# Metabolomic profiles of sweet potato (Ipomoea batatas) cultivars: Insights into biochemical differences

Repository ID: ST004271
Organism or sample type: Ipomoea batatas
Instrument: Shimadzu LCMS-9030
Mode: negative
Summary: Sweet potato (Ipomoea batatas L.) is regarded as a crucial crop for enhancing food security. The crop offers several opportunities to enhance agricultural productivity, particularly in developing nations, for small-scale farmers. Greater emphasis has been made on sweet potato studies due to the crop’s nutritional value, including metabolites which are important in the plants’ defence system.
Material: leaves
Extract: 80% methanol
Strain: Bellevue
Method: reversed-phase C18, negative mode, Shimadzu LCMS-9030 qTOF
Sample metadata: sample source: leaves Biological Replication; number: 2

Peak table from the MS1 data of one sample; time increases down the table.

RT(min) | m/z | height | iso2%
0.49 | 162.8392 | 1.4e3 | -
0.49 | 226.9662 | 1.3e3 | -
0.49 | 160.8417 | 1.1e3 | -
0.50 | 392.9160 | 1.1e3 | -
0.50 | 380.9262 | 1.9e3 | -
0.50 | 340.9466 | 1.2e3 | -
0.50 | 324.9398 | 1.1e3 | -
0.50 | 377.9116 | 9.2e2 | -
0.51 | 262.9304 | 3.9e3 | 66
0.51 | 494.9088 | 2.0e3 | -
0.51 | 376.9112 | 1.9e3 | -
0.51 | 322.9418 | 1.7e3 | -
0.51 | 418.8906 | 1.5e3 | -
0.51 | 389.8886 | 1.4e3 | -
0.51 | 454.9268 | 1.2e3 | -
0.51 | 495.9083 | 1.1e3 | -
0.51 | 378.9096 | 1.4e3 | -
0.51 | 458.8712 | 1.1e3 | -
0.51 | 654.8842 | 1.5e3 | -
0.51 | 506.8938 | 1.2e3 | -
0.51 | 431.9180 | 1.1e3 | -
0.51 | 464.8953 | 1.0e3 | -
0.52 | 541.9039 | 3.3e3 | -
0.52 | 558.9103 | 1.5e3 | -
0.52 | 702.8870 | 1.2e3 | -
0.52 | 362.9413 | 1.1e3 | -
0.52 | 200.9739 | 1.1e3 | -
0.52 | 158.9435 | 1.1e3 | -
0.52 | 830.8575 | 1.0e3 | -
0.52 | 816.8661 | 9.4e2 | -
0.52 | 586.9063 | 3.3e3 | -
0.52 | 513.9066 | 3.2e3 | -
0.52 | 588.9050 | 2.7e3 | 34
0.52 | 587.9077 | 2.1e3 | -
0.52 | 730.8811 | 2.1e3 | 75
0.52 | 903.8530 | 1.3e3 | -
0.52 | 788.8676 | 1.3e3 | -
0.52 | 674.8914 | 1.2e3 | -
0.52 | 646.8943 | 1.1e3 | -
0.52 | 703.8877 | 1.0e3 | -
0.52 | 616.8990 | 9.7e2 | -
0.52 | 614.9001 | 9.4e2 | -
0.52 | 628.8864 | 2.3e3 | 45
0.52 | 627.8867 | 1.8e3 | -
0.52 | 560.9093 | 1.8e3 | -
0.52 | 760.8734 | 1.7e3 | 54
0.52 | 874.8529 | 1.5e3 | 57
0.52 | 656.8826 | 1.4e3 | 63
0.52 | 873.8533 | 1.4e3 | -
0.52 | 789.8697 | 1.3e3 | -
0.52 | 787.8703 | 1.2e3 | -
0.52 | 988.8361 | 1.2e3 | -
0.52 | 559.9122 | 1.1e3 | -
0.52 | 902.8513 | 1.1e3 | -
0.52 | 786.8721 | 1.1e3 | -
0.52 | 645.8956 | 1.1e3 | -
0.52 | 987.8357 | 9.7e2 | -
0.52 | 655.8855 | 9.2e2 | -
0.52 | 701.8852 | 9.0e2 | -
0.53 | 391.9376 | 1.2e3 | -
0.53 | 675.8889 | 9.1e2 | -
0.53 | 672.8682 | 2.0e3 | -
0.53 | 402.9181 | 1.4e3 | -
0.54 | 510.8815 | 2.1e3 | -
0.54 | 670.8658 | 2.0e3 | -
0.54 | 671.8675 | 1.8e3 | -
0.54 | 758.8498 | 1.6e3 | -
0.54 | 643.8723 | 1.5e3 | -
0.54 | 443.9082 | 2.9e3 | -
0.54 | 396.9007 | 2.4e3 | -
0.54 | 470.9013 | 2.1e3 | -
0.54 | 560.8849 | 1.4e3 | -
0.54 | 511.8829 | 1.3e3 | -
0.54 | 397.9026 | 1.2e3 | -
0.54 | 590.8385 | 1.2e3 | -
0.54 | 130.9835 | 1.0e3 | -
0.54 | 364.9012 | 9.8e2 | -
0.54 | 444.9044 | 3.4e3 | 25
0.54 | 640.8435 | 3.3e3 | 69
0.54 | 476.8580 | 2.0e3 | -
0.54 | 668.8432 | 1.6e3 | -
0.54 | 526.8675 | 1.6e3 | -
0.54 | 478.8563 | 1.6e3 | -
0.54 | 726.8096 | 1.5e3 | -
0.54 | 398.8988 | 1.5e3 | -
0.54 | 471.9025 | 1.4e3 | -
0.54 | 676.8008 | 1.1e3 | -
0.54 | 592.8370 | 9.4e2 | -
0.55 | 278.9155 | 2.4e3 | -
0.55 | 356.9210 | 2.3e3 | -
0.55 | 638.8248 | 2.2e3 | -
0.55 | 560.8204 | 2.0e3 | 70
0.55 | 528.8669 | 1.5e3 | -
0.55 | 610.8295 | 1.2e3 | -
0.55 | 477.8616 | 1.1e3 | -
0.55 | 280.9133 | 1.0e3 | -
0.55 | 248.8971 | 1.8e3 | -
0.55 | 644.7814 | 1.7e3 | -
0.55 | 722.7869 | 1.4e3 | -
0.55 | 358.9192 | 1.2e3 | -
